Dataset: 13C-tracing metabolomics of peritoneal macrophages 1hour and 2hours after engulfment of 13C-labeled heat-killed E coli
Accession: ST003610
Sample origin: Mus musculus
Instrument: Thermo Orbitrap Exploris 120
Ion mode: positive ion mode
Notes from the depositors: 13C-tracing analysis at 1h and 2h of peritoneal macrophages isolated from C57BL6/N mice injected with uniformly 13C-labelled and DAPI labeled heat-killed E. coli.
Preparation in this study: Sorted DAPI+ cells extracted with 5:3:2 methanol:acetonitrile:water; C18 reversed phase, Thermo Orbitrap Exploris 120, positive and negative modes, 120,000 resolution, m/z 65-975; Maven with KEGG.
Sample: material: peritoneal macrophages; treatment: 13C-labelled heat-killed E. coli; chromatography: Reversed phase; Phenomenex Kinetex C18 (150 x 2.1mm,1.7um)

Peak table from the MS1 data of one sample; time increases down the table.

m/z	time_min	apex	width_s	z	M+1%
143.040	1.08	6.4e4	52	-	-
119.029	1.09	4.6e4	5	-	-
202.078	1.09	8.2e5	4	-	-
159.969	1.09	7.7e5	1	-	-
118.528	1.10	4.3e5	13	-	-
131.974	1.11	5.2e5	20	-	-
115.964	1.11	1.6e5	3	-	-
112.520	1.11	5.2e4	2	-	-
111.020	1.12	1.3e6	2	-	-
97.515	1.12	7.9e5	11	-	-
143.959	1.13	5.3e4	1	-	-
101.012	1.13	4.8e4	6	-	-
68.993	1.14	3.2e5	8	-	-
145.035	1.14	5.1e4	52	-	-
112.520	1.15	6.1e4	2	-	-
202.078	1.16	8.0e5	5	-	-
111.020	1.18	1.3e6	1	-	-
90.507	1.18	4.4e5	5	-	-
119.536	1.19	2.0e5	38	-	-
119.029	1.19	5.0e4	2	-	-
82.537	1.19	5.7e5	12	-	-
90.507	1.19	3.4e5	2	-	-
184.986	1.19	3.2e5	9	-	-
101.509	1.19	1.2e5	59	-	-
143.959	1.19	5.1e4	6	-	-
111.021	1.20	1.2e6	1	-	-
118.528	1.20	4.6e5	2	-	-
186.956	1.21	4.4e5	9	-	-
181.996	1.22	7.4e4	4	-	-
68.993	1.22	3.1e5	5	-	-
78.999	1.22	5.2e4	19	-	-
118.528	1.23	4.1e5	3	-	-
176.972	1.23	3.2e5	8	-	-
202.078	1.23	8.4e5	4	-	-
97.515	1.23	7.5e5	2	-	-
186.956	1.24	4.7e5	2	-	-
101.012	1.24	5.0e4	4	-	-
87.081	1.24	1.2e5	46	-	-
91.006	1.24	6.3e4	8	-	-
98.510	1.25	1.1e5	6	-	-
143.959	1.25	5.6e4	1	-	-
115.964	1.25	1.2e5	1	-	-
98.510	1.26	1.0e5	6	-	-
176.972	1.26	3.1e5	3	1	4
110.542	1.26	8.4e4	52	-	-
87.004	1.27	8.0e5	19	-	-
82.537	1.27	5.9e5	4	-	-
158.003	1.28	2.9e5	5	-	-
202.078	1.28	7.9e5	2	-	-
143.959	1.28	5.7e4	3	-	-
68.994	1.29	3.1e5	9	-	-
181.996	1.29	8.3e4	4	-	-
119.528	1.30	6.7e4	39	-	-
115.964	1.30	1.4e5	4	-	-
166.086	1.31	1.9e5	16	-	-
112.520	1.31	6.4e4	4	-	-
77.999	1.32	5.7e5	26	-	-
118.528	1.32	4.3e5	3	-	-
79.018	1.32	3.8e5	54	-	-
73.532	1.32	1.3e5	37	-	-
101.012	1.32	4.9e4	3	-	-
176.972	1.33	3.1e5	3	1	5
91.028	1.33	1.0e5	26	-	-
202.078	1.34	8.3e5	3	-	-
119.029	1.34	4.9e4	2	-	-
159.969	1.35	1.0e6	18	-	-
182.962	1.35	8.1e4	61	-	-
112.520	1.35	5.1e4	2	-	-
70.013	1.35	2.7e5	39	-	-
143.959	1.36	5.9e4	4	-	-
181.996	1.36	7.4e4	3	-	-
112.520	1.37	6.1e4	6	-	-
101.012	1.37	5.0e4	3	-	-
81.521	1.38	8.4e5	29	-	-
158.003	1.38	3.2e5	25	-	-
82.537	1.38	5.5e5	5	-	-
148.019	1.38	5.0e4	53	-	-
202.078	1.39	8.0e5	2	-	-
182.029	1.39	5.1e4	33	-	-
115.964	1.39	1.3e5	11	-	-
170.488	1.39	9.6e4	24	-	-
156.991	1.39	8.6e4	1	-	-
143.997	1.39	8.2e4	59	-	-
224.989	1.39	5.4e4	61	-	-
90.507	1.41	3.2e5	1	-	-
181.996	1.41	7.8e4	6	2	34
82.537	1.41	5.7e5	18	-	-
125.986	1.41	2.0e5	66	-	-
159.969	1.42	1.0e6	5	-	-
176.972	1.42	3.6e5	5	-	-
83.536	1.42	6.5e4	18	-	-
184.986	1.42	3.5e5	12	-	-
143.959	1.42	5.4e4	2	-	-
70.013	1.43	3.0e5	3	-	-
176.013	1.43	7.8e4	59	-	-
118.528	1.43	4.9e5	13	-	-
119.029	1.43	5.6e4	6	-	-
90.507	1.44	3.5e5	2	-	-
176.972	1.44	3.5e5	1	-	-
70.013	1.44	2.3e5	13	-	-
143.959	1.47	5.0e4	1	-	-
151.035	1.48	8.4e4	59	-	-
84.081	1.48	1.4e6	3	-	-
186.131	1.48	8.3e4	53	-	-
181.996	1.48	8.5e4	1	-	-
101.012	1.48	4.8e4	5	-	-
202.078	1.49	8.1e5	5	-	-
184.986	1.49	3.4e5	4	-	-
130.967	1.50	1.7e5	45	-	-
161.970	1.50	6.8e4	47	-	-
181.996	1.51	7.2e4	2	-	-
98.016	1.51	5.0e4	7	-	-
112.520	1.52	5.0e4	3	-	-
73.532	1.52	1.0e5	7	-	-
186.956	1.53	5.4e5	13	-	-
171.993	1.53	2.5e5	48	-	-
148.977	1.53	1.7e5	41	-	-
143.959	1.53	5.8e4	7	-	-
119.086	1.53	1.6e5	12	-	-
156.991	1.53	8.9e4	8	-	-
202.078	1.54	8.1e5	2	-	-
181.996	1.54	7.5e4	2	-	-
115.964	1.55	1.3e5	6	-	-
202.078	1.56	8.1e5	2	-	-
112.520	1.56	5.0e4	3	-	-
249.957	1.56	4.7e4	3	-	-
81.521	1.57	5.7e5	2	-	-
156.966	1.57	1.0e5	42	-	-
199.169	1.57	4.7e4	26	-	-
84.081	1.58	1.4e6	5	-	-
161.970	1.58	6.4e4	8	-	-
176.972	1.59	3.7e5	2	1	5
186.956	1.59	6.0e5	2	-	-
88.509	1.59	5.3e5	29	-	-
81.521	1.60	5.7e5	3	-	-
90.507	1.60	3.5e5	1	-	-
181.996	1.60	8.9e4	2	2	30
112.520	1.60	5.3e4	1	-	-
200.972	1.60	4.0e5	59	-	-
141.114	1.61	3.3e5	73	-	-
128.951	1.61	1.4e5	61	-	-
112.520	1.61	5.0e4	2	-	-
184.961	1.61	4.6e4	29	-	-
87.004	1.62	8.0e5	27	-	-
156.991	1.62	9.8e4	5	-	-
202.078	1.62	8.2e5	2	-	-
119.029	1.62	5.2e4	2	-	-
204.967	1.63	9.6e4	34	-	-
115.964	1.63	1.4e5	2	-	-
86.006	1.63	4.7e4	9	-	-
186.956	1.64	6.2e5	7	-	-
199.988	1.64	2.4e5	49	-	-
181.996	1.64	8.5e4	3	-	-
159.969	1.64	1.3e6	13	-	-
194.118	1.64	2.8e5	2	1	10
155.975	1.64	8.2e4	61	-	-
102.128	1.65	2.1e5	4	-	-
74.096	1.65	7.3e4	15	-	-
210.112	1.66	7.3e4	2	-	-
101.012	1.66	5.0e4	1	-	-
160.972	1.66	5.0e4	34	-	-
276.897	1.66	1.1e5	27	-	-
184.986	1.66	3.4e5	12	-	-
115.964	1.66	1.8e5	2	-	-
304.892	1.66	1.3e5	16	-	-
149.940	1.66	6.7e4	58	-	-
203.139	1.66	6.5e4	2	-	-
177.980	1.67	8.4e4	15	-	-
119.029	1.67	6.4e4	3	-	-
233.150	1.67	5.3e4	2	-	-
101.012	1.68	5.1e4	3	-	-
243.183	1.68	4.3e5	1	2	24
621.068	1.69	4.4e5	1	1	16
621.820	1.69	3.6e5	1	-	-
836.909	1.69	2.8e5	1	3	106
717.924	1.69	2.0e5	1	-	-
717.494	1.69	1.9e5	1	-	-
384.772	1.69	1.1e5	1	-	-
660.774	1.69	1.1e5	1	-	-
836.742	1.69	9.7e4	1	-	-
217.105	1.69	6.8e4	2	-	-
621.319	1.69	1.4e6	1	-	-
621.444	1.69	1.3e6	1	-	-
709.649	1.69	1.1e6	1	1	31
621.194	1.69	9.9e5	1	2	46
112.018	1.69	9.7e5	7	-	-
621.569	1.69	8.7e5	1	-	-
827.756	1.69	8.3e5	1	-	-
710.508	1.69	8.1e5	1	-	-
828.758	1.69	8.0e5	1	-	-
81.521	1.69	5.2e5	9	-	-
837.076	1.69	2.9e5	1	3	85
717.638	1.69	2.9e5	1	-	-
717.781	1.69	2.7e5	1	-	-
78.882	1.69	2.0e5	1	-	-
823.596	1.69	1.9e5	1	-	-
78.898	1.69	1.9e5	1	-	-
256.850	1.69	1.8e5	1	-	-
92.029	1.69	1.5e5	1	-	-
92.011	1.69	1.5e5	1	-	-
